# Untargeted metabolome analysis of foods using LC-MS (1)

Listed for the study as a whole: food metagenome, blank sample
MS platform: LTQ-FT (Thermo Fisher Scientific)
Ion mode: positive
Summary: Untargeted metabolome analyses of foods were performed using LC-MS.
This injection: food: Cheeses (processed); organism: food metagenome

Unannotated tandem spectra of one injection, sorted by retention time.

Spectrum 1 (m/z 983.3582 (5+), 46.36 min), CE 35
937.4966 53
941.4205 43
955.7302 51
960.0455 87
1043.7852 99
1119.1219 85
1151.8986 100
1171.6749 56
1217.3198 54
1254.8425 35
1273.9614 40
1926.5530 32
1988.0139 96
1997.7898 62

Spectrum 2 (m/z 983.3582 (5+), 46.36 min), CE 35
864.3059 42
913.2667 21
937.4854 43
941.6183 57
956.0034 43
960.1919 64
1011.8599 26
1044.0110 71
1066.2764 32
1119.2487 72
1152.0845 100
1171.8318 49
1254.9583 28
1274.1412 28

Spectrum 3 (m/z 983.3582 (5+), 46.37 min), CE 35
1782.0803 15
1844.5338 9
1894.4579 43
1911.3961 10
1934.6144 11
1949.8268 30
1979.4991 10
1981.2845 86
1987.7494 28
1988.6593 22
1990.0209 20
1991.9164 100
1993.6718 19
1996.5028 17

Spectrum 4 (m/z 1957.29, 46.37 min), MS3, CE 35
1804.8240 100
1847.6199 22
1854.5698 15
1875.9670 10
1889.6467 23
1893.3772 18
1900.2988 11
1913.3762 10
1914.5684 21
1932.4709 23
1936.3479 11
1937.3606 13
1942.8499 17
1948.3396 22

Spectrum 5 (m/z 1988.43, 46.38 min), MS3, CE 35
1864.0264 44
1896.0125 33
1916.1130 100
1926.0725 65
1927.3757 90
1936.3364 54
1937.2849 57
1944.7361 43
1945.5066 46
1949.5381 32
1961.3049 59
1970.8809 67
1974.4294 78
1976.1238 32

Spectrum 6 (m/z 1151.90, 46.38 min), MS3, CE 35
537.2505 26
826.2362 23
911.0609 27
1044.8702 43
1052.7383 66
1060.3093 66
1077.2461 80
1081.3339 36
1091.3107 26
1104.3115 50
1133.6477 29
1134.9128 40
1136.8575 21
1139.5424 100

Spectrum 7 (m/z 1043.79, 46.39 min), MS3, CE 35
495.3534 5
550.5253 5
691.6185 10
719.7714 47
820.8801 8
839.6471 23
841.1956 8
848.8075 72
887.6747 30
909.9955 38
976.6907 72
1011.8286 100
1013.2257 13
1018.2490 37

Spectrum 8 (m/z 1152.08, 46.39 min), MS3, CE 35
607.5281 30
732.7657 29
959.6268 38
1034.6560 44
1049.2769 60
1052.5242 100
1063.4489 48
1086.7939 33
1098.4968 36
1103.2955 40
1108.4391 50
1117.6589 36
1133.8203 45
1134.7952 30

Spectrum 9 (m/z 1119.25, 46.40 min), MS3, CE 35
499.4771 34
643.3743 27
683.6667 32
711.6719 29
824.6389 100
922.1583 74
986.3749 42
992.7113 34
1012.0171 28
1020.7489 86
1065.8384 44
1066.5054 49
1074.3804 26
1083.4503 55

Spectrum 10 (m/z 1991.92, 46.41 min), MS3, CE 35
1855.6062 32
1863.0957 70
1898.4180 56
1912.6770 34
1913.9326 100
1939.6189 30
1942.9863 30
1972.9719 62
1977.9419 67
1981.2190 32
1983.1355 51
1986.1531 87
1988.4678 37
1989.5339 38

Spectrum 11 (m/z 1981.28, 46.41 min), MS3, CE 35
1876.7556 17
1882.4792 7
1891.3484 15
1897.2356 8
1901.9060 9
1911.7090 5
1927.9929 100
1933.0017 7
1939.9973 6
1943.8596 6
1945.3577 8
1970.5837 27
1976.6257 7
1978.7424 7

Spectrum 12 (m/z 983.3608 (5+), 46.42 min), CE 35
955.8420 25
1043.8943 34
1171.7383 33
1777.4178 35
1926.6375 24
1935.7574 50
1953.7220 36
1956.3854 22
1962.8132 25
1975.9392 63
1987.3929 42
1988.8204 38
1991.5399 24
1995.6614 100

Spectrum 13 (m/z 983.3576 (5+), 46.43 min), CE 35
864.3065 40
937.4700 41
941.4498 62
955.6780 47
960.2104 76
1011.7874 35
1043.8683 63
1119.0883 63
1151.9073 100
1171.7456 48
1217.1742 38
1254.8965 39
1273.9814 33
1963.3445 36

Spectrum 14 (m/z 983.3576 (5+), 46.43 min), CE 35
864.6001 37
937.5737 47
941.6467 73
955.8142 56
960.1609 100
1011.8242 35
1044.0034 94
1066.2742 31
1109.0765 31
1119.2273 86
1151.8884 77
1171.7117 62
1217.7362 42
1255.0181 32

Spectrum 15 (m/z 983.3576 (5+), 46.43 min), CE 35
1944.0597 100
1971.9382 58
1975.4989 65
1976.9869 40
1978.8064 30
1980.0521 27
1982.7673 62
1983.8846 17
1988.5745 86
1989.7415 13
1992.1169 35
1993.7975 22
1995.8021 31
1998.4930 14

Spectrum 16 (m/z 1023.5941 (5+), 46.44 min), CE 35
1909.3546 20
1921.4415 18
1930.8165 41
1934.8685 14
1935.6121 27
1959.5829 20
1965.7224 15
1975.2001 14
1982.7141 60
1986.4586 14
1990.3744 100
1992.8064 20
1997.0768 95
1998.5475 15

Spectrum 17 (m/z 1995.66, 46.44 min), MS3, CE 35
1864.5193 5
1903.0969 7
1919.2795 4
1937.2148 5
1955.7791 5
1965.0022 8
1965.9480 6
1973.8894 4
1985.5037 26
1989.6926 100

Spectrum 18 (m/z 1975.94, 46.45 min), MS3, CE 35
1919.8147 16
1926.1143 13
1935.5730 100
1944.4358 9
1948.9919 86
1949.6104 26
1953.3306 19
1955.0210 11
1956.2551 31
1961.4016 13
1966.8257 8
1968.4849 56
1969.1467 85
1972.1763 48

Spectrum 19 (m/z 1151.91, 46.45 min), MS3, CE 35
651.6044 33
757.3844 27
799.2561 31
888.4521 35
892.0461 65
974.0667 76
1001.3857 82
1052.6935 33
1077.1372 43
1080.5913 32
1104.3510 34
1114.1799 27
1133.6055 42
1134.7125 100

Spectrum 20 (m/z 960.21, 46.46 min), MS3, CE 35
538.8755 14
568.7101 10
672.4963 28
730.5449 16
909.9327 26
913.1397 14
921.7305 25
936.5743 100
938.1122 26
949.8859 13

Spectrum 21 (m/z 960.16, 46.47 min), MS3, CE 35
454.6425 15
518.4600 17
559.5128 9
617.0720 9
625.5414 15
684.7975 7
713.5772 10
722.2719 15
768.2411 19
799.8537 39
864.2577 23
913.3599 50
921.9620 8
941.5488 100

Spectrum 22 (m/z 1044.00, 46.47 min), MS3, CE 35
524.3928 18
583.4713 13
627.2665 9
719.5739 21
745.4250 9
848.3785 22
849.5676 11
917.4667 12
942.2009 10
974.0874 37
975.0314 18
976.6310 11
992.2828 14
1011.7390 100

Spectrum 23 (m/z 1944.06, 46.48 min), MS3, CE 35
1691.4031 30
1843.4482 26
1867.3718 17
1875.4487 100
1882.9004 27
1892.5376 55
1898.6890 18
1899.7046 25
1911.5322 25
1927.3298 45
1932.0544 33
1933.6729 40
1934.4148 29
1936.2307 20

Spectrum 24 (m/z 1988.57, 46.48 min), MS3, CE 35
1889.8506 11
1912.5725 46
1920.2190 13
1927.2878 22
1937.4639 18
1952.1467 15
1961.5103 13
1963.2932 11
1968.8628 13
1971.4180 75
1975.3027 16
1976.1145 100
1978.9878 15
1980.2129 14

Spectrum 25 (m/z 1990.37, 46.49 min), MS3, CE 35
1854.4060 29
1861.9880 77
1863.2268 52
1902.9285 92
1914.7400 29
1928.0291 20
1934.7874 37
1949.2258 88
1952.5193 30
1958.6470 36
1970.3291 21
1973.4504 69
1981.0564 30
1983.6602 100

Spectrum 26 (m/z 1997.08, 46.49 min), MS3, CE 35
1884.1008 31
1920.2249 42
1934.0325 34
1957.0969 36
1962.1228 52
1963.1208 38
1968.3713 25
1973.6248 34
1977.7712 22
1979.5959 53
1981.2568 25
1988.9678 89
1990.1204 100
1994.5347 28

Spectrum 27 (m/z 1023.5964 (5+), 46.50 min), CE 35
1169.5862 32
1810.2347 40
1880.2177 66
1947.7697 53
1980.7076 100
1982.9225 40
1983.8734 44
1985.5227 90
1986.5067 48
1987.7268 32
1989.0709 45
1991.8450 35
1995.6742 49
1998.5907 38

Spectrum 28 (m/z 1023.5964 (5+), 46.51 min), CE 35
1861.5330 31
1929.9734 49
1931.5719 45
1935.4415 33
1948.3250 43
1954.6349 35
1969.5100 32
1971.3761 40
1980.6681 75
1985.1332 39
1987.3060 26
1988.1503 100
1994.9294 95
1999.8939 67

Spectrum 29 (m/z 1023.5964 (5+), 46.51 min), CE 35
977.7582 41
1000.2814 62
1006.1028 35
1093.9612 37
1169.3346 71
1218.7305 36
1222.0859 56
1322.1842 40
1858.2942 100
1885.2225 65
1904.2458 37
1933.3529 69
1976.2889 94
1985.1403 44

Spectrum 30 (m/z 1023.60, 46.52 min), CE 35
460.2030 16
467.4259 10
478.4617 11
602.0323 14
670.3641 8
725.1428 53
823.3595 33
856.7455 16
973.5475 28
979.7451 23
987.1530 22
994.6311 100
995.5967 77
1015.0757 58

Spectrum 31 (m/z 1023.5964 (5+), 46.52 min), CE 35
977.8021 56
991.9736 79
1000.4897 100
1006.1626 74
1094.1771 99
1169.5579 99
1219.0695 72
1221.8662 46
1284.1798 49
1322.3693 35
1951.6984 50
1971.7537 46
1977.3439 35
1979.6820 84

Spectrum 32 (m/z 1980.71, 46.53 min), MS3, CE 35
1881.5730 5
1895.5317 14
1902.1831 7
1924.6821 14
1951.4160 15
1952.7065 9
1953.4731 7
1959.4575 100
1960.8699 9
1966.5945 9
1968.1670 11
1976.2834 19
1977.7932 7
1978.8779 16

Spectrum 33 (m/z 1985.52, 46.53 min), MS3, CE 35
1758.1475 13
1854.6562 16
1911.9368 36
1913.6125 32
1915.1501 15
1933.6978 100
1938.7739 53
1941.7180 22
1942.6023 38
1945.1726 45
1949.6301 14
1953.0220 52
1967.0132 20
1976.4207 25

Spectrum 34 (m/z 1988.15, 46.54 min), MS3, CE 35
1783.5647 11
1831.4641 14
1895.7637 9
1907.0237 11
1938.1484 16
1954.4263 10
1960.8862 12
1964.5486 28
1968.4944 15
1969.8242 29
1977.9919 24
1978.6086 52
1979.3079 25
1981.8699 100

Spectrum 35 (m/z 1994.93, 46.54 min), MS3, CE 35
1826.5581 20
1918.4465 36
1943.1863 42
1944.8196 38
1958.3650 24
1961.5320 13
1970.5676 78
1971.1941 23
1976.1677 41
1980.7830 18
1988.8274 100
1989.4624 14
1991.9287 28
1994.9106 22

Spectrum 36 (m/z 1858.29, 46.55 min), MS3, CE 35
1641.9156 9
1730.4275 8
1746.6434 6
1776.9702 18
1793.0031 19
1803.5870 10
1804.8788 41
1811.7919 10
1828.8889 25
1834.7787 6
1843.5275 38
1846.5389 4
1847.3160 100
1856.5734 17

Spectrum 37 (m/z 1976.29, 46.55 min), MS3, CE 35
1830.4119 16
1855.7585 14
1896.0730 13
1899.4116 13
1928.0759 19
1930.5176 13
1932.4836 13
1941.6233 17
1951.9055 12
1957.8093 10
1961.7957 12
1967.8723 12
1969.9695 13
1971.5134 100

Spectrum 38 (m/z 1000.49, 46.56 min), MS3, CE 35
342.1555 60
581.2623 27
603.4509 30
627.2340 29
702.3351 29
781.6616 100
809.5282 25
820.4305 27
855.7263 58
888.1143 90
900.3884 64
922.5764 20
949.7133 29
960.9243 99

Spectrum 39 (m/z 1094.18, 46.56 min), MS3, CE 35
410.3148 21
497.5529 24
523.5028 23
708.5295 29
719.4838 53
732.9400 24
843.2810 25
848.7025 25
954.0198 30
977.3296 69
995.6547 43
1031.7631 30
1041.0242 30
1079.1910 100

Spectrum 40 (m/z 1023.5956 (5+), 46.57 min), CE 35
1903.4294 13
1905.8541 17
1911.3903 14
1946.0895 40
1950.9943 16
1953.3563 10
1972.0922 100
1976.9421 47
1979.6771 81
1981.9832 16
1990.1564 32
1991.5354 18
1996.2709 10
1997.2177 17

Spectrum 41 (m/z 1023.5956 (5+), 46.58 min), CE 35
1894.9388 14
1931.9130 19
1940.3811 17
1943.5470 14
1944.8962 48
1947.6252 36
1958.5822 17
1964.6779 32
1968.7943 28
1974.2079 76
1977.1565 23
1978.0660 22
1995.2908 100
1999.1672 42

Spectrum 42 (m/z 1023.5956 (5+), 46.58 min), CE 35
1000.2473 10
1054.8103 10
1094.1431 15
1169.3534 12
1218.7859 8
1947.5784 21
1950.9237 11
1955.1964 8
1957.8558 8
1960.6051 9
1971.4154 100
1975.0104 32
1990.5764 15
1998.2489 14

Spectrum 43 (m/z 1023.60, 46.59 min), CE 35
615.4152 17
697.7152 25
721.7213 31
785.1744 21
849.4044 11
853.7615 24
891.4708 21
965.0015 23
966.4280 100
969.1473 37
988.0696 13
994.2134 29
994.8167 21
995.9170 60

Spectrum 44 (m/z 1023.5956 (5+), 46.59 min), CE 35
914.4940 25
977.7571 39
991.8477 49
1000.3995 79
1006.0896 47
1055.2224 46
1094.2521 100
1133.2471 24
1169.3713 60
1219.3197 31
1222.0758 64
1925.2330 84
1940.8370 65
1997.6096 34

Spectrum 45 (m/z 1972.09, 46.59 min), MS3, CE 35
1896.8018 21
1927.0371 9
1937.3843 7
1942.3069 4
1944.1707 15
1944.9561 10
1956.6238 10
1959.0938 8
1961.7957 5
1962.5100 5
1964.1565 6
1964.8064 100
1969.2224 17

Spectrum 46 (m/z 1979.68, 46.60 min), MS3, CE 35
1732.9739 17
1857.0051 13
1863.4680 23
1881.5464 41
1905.8210 33
1932.3518 66
1943.4001 13
1956.7627 29
1958.5378 41
1965.0129 35
1970.8596 17
1973.0256 79
1976.1343 100
1978.0188 19

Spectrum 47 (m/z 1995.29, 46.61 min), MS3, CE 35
1858.9099 12
1896.1711 40
1903.5203 15
1910.1042 17
1912.6870 100
1938.4216 35
1950.1550 16
1966.8586 15
1977.4368 12
1980.1328 14
1987.9055 12
1988.8711 16
1991.1389 14
1992.0647 22

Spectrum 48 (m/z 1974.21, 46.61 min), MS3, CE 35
1815.6140 23
1829.2231 27
1883.2117 20
1889.4146 23
1899.9868 35
1913.0967 51
1914.9878 47
1920.0808 40
1922.5120 27
1946.7705 100
1951.7600 70
1957.5671 20
1967.9802 55
1971.1023 38

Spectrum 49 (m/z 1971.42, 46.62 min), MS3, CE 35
1800.5215 15
1869.7156 31
1895.8457 43
1913.2029 31
1916.0486 15
1921.5996 26
1939.6819 31
1942.9727 19
1944.1995 56
1955.3088 100
1956.2383 37
1966.4387 49
1967.4653 17
1968.4062 57

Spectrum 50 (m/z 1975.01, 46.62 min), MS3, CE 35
1756.7312 20
1855.9231 20
1872.7502 39
1892.6284 19
1903.2151 53
1918.4636 51
1932.2957 21
1936.0095 58
1940.9216 14
1951.5076 100
1958.9885 33
1965.2988 72
1970.9028 15
1973.2932 20

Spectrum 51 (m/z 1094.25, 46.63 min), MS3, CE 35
410.4859 53
437.0073 44
629.5179 92
691.7083 46
719.5721 84
848.5613 100
933.6521 41
976.5649 56
978.0083 53
1035.2965 69
1058.5374 79
1076.7222 44
1078.3459 67
1079.0796 52

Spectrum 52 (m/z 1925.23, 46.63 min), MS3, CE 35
1794.2405 19
1795.1636 38
1825.1824 23
1854.5576 25
1861.7627 23
1862.3809 76
1863.2070 19
1865.9141 35
1884.3914 23
1897.4414 85
1898.1946 34
1902.5999 35
1907.7988 34
1921.9177 100

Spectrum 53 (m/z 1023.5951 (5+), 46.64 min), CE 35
1855.3254 64
1885.0261 30
1914.8655 30
1941.1761 31
1954.7853 56
1958.5255 29
1959.3114 18
1960.2877 64
1965.0691 100
1967.5510 27
1977.6354 29
1984.2755 45
1989.8529 66
1992.3041 19

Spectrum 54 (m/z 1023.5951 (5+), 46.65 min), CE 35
977.6122 32
991.6932 60
1000.2773 94
1005.8252 54
1094.1256 99
1169.2749 73
1218.7815 72
1221.8032 51
1284.3060 30
1321.8097 34
1945.7338 43
1976.4596 100
1981.9886 91
1986.6276 97

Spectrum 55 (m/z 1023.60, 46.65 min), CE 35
589.7856 16
670.5794 19
831.3030 26
913.2410 23
942.8359 100
956.3030 15
957.1396 13
977.7598 24
992.0555 30
994.8944 83
995.7744 28
1000.1598 63
1001.7668 20
1006.9760 18

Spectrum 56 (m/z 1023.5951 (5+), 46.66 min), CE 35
914.4630 24
977.7758 33
991.8392 45
1000.4338 63
1005.9546 41
1055.1265 34
1094.1208 71
1169.4521 62
1218.8342 47
1222.0270 48
1284.2543 28
1321.9200 24
1953.0770 28
1987.8553 100

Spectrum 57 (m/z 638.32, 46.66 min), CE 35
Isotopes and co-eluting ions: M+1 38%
227.0626 6
245.1456 11
326.1224 9
374.1810 27
445.3404 38
455.2466 4
473.2750 100
491.2688 9
620.3397 4

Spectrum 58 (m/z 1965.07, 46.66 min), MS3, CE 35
1780.5627 25
1864.6348 34
1877.1890 45
1877.9036 22
1904.7649 39
1909.6213 43
1921.3635 39
1946.0977 100
1947.2849 38
1949.5330 21
1951.4048 55
1952.1272 55
1958.6355 24
1960.6746 63

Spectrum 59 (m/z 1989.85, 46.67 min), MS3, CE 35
1901.9500 32
1912.4417 16
1918.1016 16
1934.7668 38
1940.9714 46
1946.2371 15
1949.3044 20
1959.9875 39
1964.6433 100
1972.4929 26
1973.5623 57
1980.0483 20
1980.8757 24
1986.0271 64

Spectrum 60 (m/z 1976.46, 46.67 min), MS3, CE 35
1870.6699 27
1893.1228 51
1910.3022 40
1912.4368 31
1914.6050 30
1917.9922 40
1921.0881 26
1927.0679 22
1938.7161 21
1948.8918 74
1951.5547 82
1952.5901 29
1960.1592 100
1966.7412 23

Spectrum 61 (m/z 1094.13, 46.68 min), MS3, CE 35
353.2470 24
488.6931 43
606.2081 35
683.3621 25
719.5955 54
782.7557 45
976.6334 33
995.7048 36
1031.7296 46
1035.2793 24
1039.4689 31
1061.9077 82
1069.2200 26
1078.6456 100

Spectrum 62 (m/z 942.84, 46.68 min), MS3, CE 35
245.3713 56
540.7460 26
846.5273 100

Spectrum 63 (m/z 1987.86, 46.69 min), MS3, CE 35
1823.4839 10
1844.3503 25
1892.8533 17
1915.4065 18
1923.0767 20
1930.5220 10
1944.5625 21
1945.3281 46
1950.5691 100
1957.9973 10
1966.2795 13
1970.2690 15
1971.1082 24
1978.1018 38

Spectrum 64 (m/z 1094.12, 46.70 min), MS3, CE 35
525.3190 31
692.4314 83
719.4889 40
835.3260 49
875.6719 47
912.0658 50
976.4210 46
1003.6427 63
1035.0320 35
1040.6411 40
1041.5376 53
1045.9496 39
1068.9946 34
1078.5609 100

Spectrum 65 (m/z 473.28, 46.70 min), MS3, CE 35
227.1190 9
229.0541 5
245.1810 19
326.1602 21
356.2471 16
374.3286 9
376.2971 4
445.3426 100
455.3432 16

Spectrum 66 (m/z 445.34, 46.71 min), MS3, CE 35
227.0555 9
244.1028 8
245.1840 6
271.1146 26
298.2051 8
299.2283 25
301.2576 10
326.1259 95
329.1535 22
356.0176 5
374.1653 100
400.4473 7
427.3253 4
428.2705 95

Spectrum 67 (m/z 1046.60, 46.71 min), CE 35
649.4789 11
711.6633 12
780.5416 16
796.6926 14
878.2749 28
898.8851 15
899.5537 18
941.0336 14
958.4432 27
969.1970 10
999.9856 100
1020.0693 70
1022.9099 98
1030.0023 56

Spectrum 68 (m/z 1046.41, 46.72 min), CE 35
285.8772 50
359.2894 20
456.5569 24
475.2684 16
546.8606 22
714.5336 9
757.5121 83
917.4475 47
967.1248 11
1022.7188 10
1025.8613 100
1027.4685 8
1028.8738 30
1029.8867 11

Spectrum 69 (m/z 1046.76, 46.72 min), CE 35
742.4301 16
808.9236 11
878.5110 9
898.4949 11
899.7283 9
942.6660 48
991.6553 15
1000.2905 53
1019.8951 81
1022.1833 15
1022.8113 100
1025.0962 14
1029.6848 23

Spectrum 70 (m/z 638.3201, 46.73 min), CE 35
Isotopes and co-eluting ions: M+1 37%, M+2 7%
227.0719 7
245.1486 12
326.2236 11
374.2609 29
445.3526 44
455.2620 5
473.2534 100
491.3881 10
620.3101 5

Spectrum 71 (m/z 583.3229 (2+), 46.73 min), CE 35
313.1757 34
469.3698 49
487.0511 38
492.2572 21
500.8329 21
560.6332 24
565.9818 23
567.2188 20
574.6335 28
697.3351 19
809.5348 20
853.5098 100
938.6411 32
1000.6355 32

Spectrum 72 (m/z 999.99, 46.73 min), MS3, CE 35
571.0352 67
680.0204 100

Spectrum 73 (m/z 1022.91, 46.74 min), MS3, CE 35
679.9239 28
878.3315 94
1004.7372 100

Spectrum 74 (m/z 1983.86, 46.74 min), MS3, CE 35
1843.4814 11
1894.7290 16
1917.1895 5
1921.2859 32
1923.0210 12
1936.5894 12
1957.7229 12
1960.4058 7
1961.3716 11
1962.7893 100
1965.4646 7
1968.9958 55
1972.8682 6
1974.7896 32

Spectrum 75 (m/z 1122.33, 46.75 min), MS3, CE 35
300.5938 49
470.1807 20
531.3575 45
640.8546 20
719.6678 69
848.7413 65
883.6265 43
909.9702 66
956.3629 78
978.0367 20
1078.6619 91
1089.3569 43
1091.1222 52
1106.9127 100

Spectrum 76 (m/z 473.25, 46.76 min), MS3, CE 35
227.0592 13
245.1949 30
326.2044 28
356.3417 18
374.2141 13
376.3570 9
404.1562 6
445.2873 100
455.2163 17

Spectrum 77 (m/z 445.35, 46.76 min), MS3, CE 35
183.0863 6
227.0798 11
243.7875 6
245.0545 10
271.2918 31
298.3020 9
299.1959 21
326.1518 73
329.1717 16
374.1838 100
400.3568 15
427.7780 26
428.4212 62

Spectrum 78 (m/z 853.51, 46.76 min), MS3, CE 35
497.3824 12
522.3120 15
550.2972 10
584.2773 16
635.4830 13
652.4997 19
662.6844 15
663.4444 16
680.2241 28
697.3343 25
723.5865 10
825.5416 100
835.5078 14
836.5750 43

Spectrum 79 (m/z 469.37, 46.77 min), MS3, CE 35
156.9210 7
259.1765 17
276.1675 17
287.2686 28
304.3139 47
305.3587 17
322.3195 58
410.2431 10
433.2350 14
451.4514 13
452.3770 100

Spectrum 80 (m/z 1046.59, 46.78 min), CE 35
547.9500 27
665.5138 14
781.1943 18
795.6962 16
898.5717 23
899.7283 38
942.7791 23
961.0215 14
991.4736 37
1000.0625 83
1002.5283 15
1019.9629 29
1022.8850 100
1029.6599 18

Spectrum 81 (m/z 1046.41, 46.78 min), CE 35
357.3326 9
658.8021 10
681.2996 14
683.4806 24
734.5438 11
862.1737 9
903.6741 41
917.1626 21
919.8228 20
921.2440 40
923.7778 20
1017.8232 35
1018.5740 16
1035.1271 100

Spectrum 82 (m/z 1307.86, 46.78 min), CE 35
898.8448 7
1094.8103 10
1116.2148 4
1151.8114 23
1152.8325 12
1170.5203 8
1197.4893 8
1212.9780 9
1213.5807 15
1249.9861 33
1256.3171 100
1264.8037 5
1278.2051 37

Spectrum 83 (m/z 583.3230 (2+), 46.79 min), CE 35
313.3003 31
469.4001 56
486.9853 38
492.2470 23
500.8298 19
565.9543 24
574.3513 17
680.3190 21
697.3889 19
809.6004 20
853.5756 100
854.6385 17
938.5833 33
1000.5949 26

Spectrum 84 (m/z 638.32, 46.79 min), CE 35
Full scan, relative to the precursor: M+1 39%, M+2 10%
227.1064 5
245.1660 11
326.2372 11
374.2118 23
445.2755 41
455.3885 5
473.2152 100
491.3271 10
620.4377 7

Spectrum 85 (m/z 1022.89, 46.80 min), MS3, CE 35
474.8373 100
991.7700 36

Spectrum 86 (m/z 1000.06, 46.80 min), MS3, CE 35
285.1289 100
290.5930 14

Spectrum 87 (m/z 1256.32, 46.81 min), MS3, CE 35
657.9570 30
804.5726 25
900.3894 26
919.1962 27
970.6935 23
1065.5662 48
1098.4543 32
1139.4839 23
1180.2056 49
1181.1957 32
1187.7715 27
1196.2667 24
1208.0156 19
1218.7236 100

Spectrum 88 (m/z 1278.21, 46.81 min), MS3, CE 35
848.5765 12
864.5817 5
977.5101 15
1011.7971 8
1028.3947 5
1034.8387 18
1197.1748 27
1213.1221 52
1249.7175 52
1256.0222 100

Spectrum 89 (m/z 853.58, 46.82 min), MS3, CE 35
567.2257 11
584.2814 10
626.4107 5
635.4301 8
652.3895 11
663.2504 11
680.5725 8
681.2567 5
697.3599 17
811.5471 14
819.5014 6
825.5399 100
835.9453 8
836.7966 9

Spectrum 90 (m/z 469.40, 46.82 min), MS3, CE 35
157.1521 13
190.2771 7
245.1075 8
259.1486 11
276.3340 12
287.2557 26
304.2337 36
313.0748 8
322.2101 36
433.1698 7
451.4532 9
452.3971 100
453.3597 12
461.3673 10

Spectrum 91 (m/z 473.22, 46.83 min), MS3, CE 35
227.2427 11
245.1889 20
326.1622 21
356.2872 18
374.2635 11
376.2924 8
445.3425 100
455.3464 17
